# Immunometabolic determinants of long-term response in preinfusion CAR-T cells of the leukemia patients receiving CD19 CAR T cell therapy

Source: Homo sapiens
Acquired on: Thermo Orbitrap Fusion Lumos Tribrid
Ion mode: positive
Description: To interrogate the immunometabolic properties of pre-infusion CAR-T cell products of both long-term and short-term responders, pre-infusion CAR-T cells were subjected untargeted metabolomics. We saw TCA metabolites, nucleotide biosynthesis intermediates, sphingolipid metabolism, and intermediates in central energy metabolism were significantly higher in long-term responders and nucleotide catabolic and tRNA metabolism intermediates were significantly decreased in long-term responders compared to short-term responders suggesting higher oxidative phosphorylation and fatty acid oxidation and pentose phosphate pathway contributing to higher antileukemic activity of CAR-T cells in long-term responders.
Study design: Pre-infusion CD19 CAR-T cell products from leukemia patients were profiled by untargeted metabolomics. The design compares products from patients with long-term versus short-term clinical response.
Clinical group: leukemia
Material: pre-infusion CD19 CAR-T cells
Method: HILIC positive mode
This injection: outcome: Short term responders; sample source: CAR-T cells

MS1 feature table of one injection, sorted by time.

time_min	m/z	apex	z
7.96	127.0390	1.2e5	-
7.96	501.1987	1.0e5	-
7.96	178.2862	1.0e5	-
7.96	288.2534	9.0e4	-
7.97	325.1132	1.2e5	-
7.97	83.0603	5.6e5	-
7.97	424.0677	1.2e5	-
7.98	146.1176	8.7e5	1
7.98	485.0642	4.9e5	1
7.98	365.0839	3.1e5	-
7.98	425.0615	2.6e5	-
7.98	441.0916	2.3e5	1
7.98	462.1193	2.1e5	-
7.98	266.1728	1.4e5	-
7.99	148.0427	1.0e5	-
8.00	123.0553	4.5e5	-
8.00	505.0233	1.1e5	-
8.00	131.1623	1.1e5	-
8.01	269.0397	3.4e5	-
8.01	291.0218	2.9e5	-
8.01	391.0580	1.0e5	-
8.04	120.0032	1.9e5	-
8.04	334.1110	1.6e5	-
8.05	371.1011	1.1e5	-
8.05	124.0523	4.8e5	-
8.06	87.0916	4.1e5	-
8.06	203.1138	2.0e5	-
8.06	187.2251	1.7e5	-
8.06	312.1291	1.4e5	-
8.06	162.9069	1.4e5	-
8.07	345.0458	1.4e5	-
8.08	83.0603	6.0e5	-
8.08	393.0536	2.0e5	1
8.08	80.9478	1.2e5	-
8.08	420.0726	1.1e5	-
8.09	97.0759	4.1e5	-
8.09	302.9397	1.9e5	-
8.09	277.0829	1.2e5	-
8.10	255.1010	1.7e5	-
8.11	107.9668	1.8e5	-
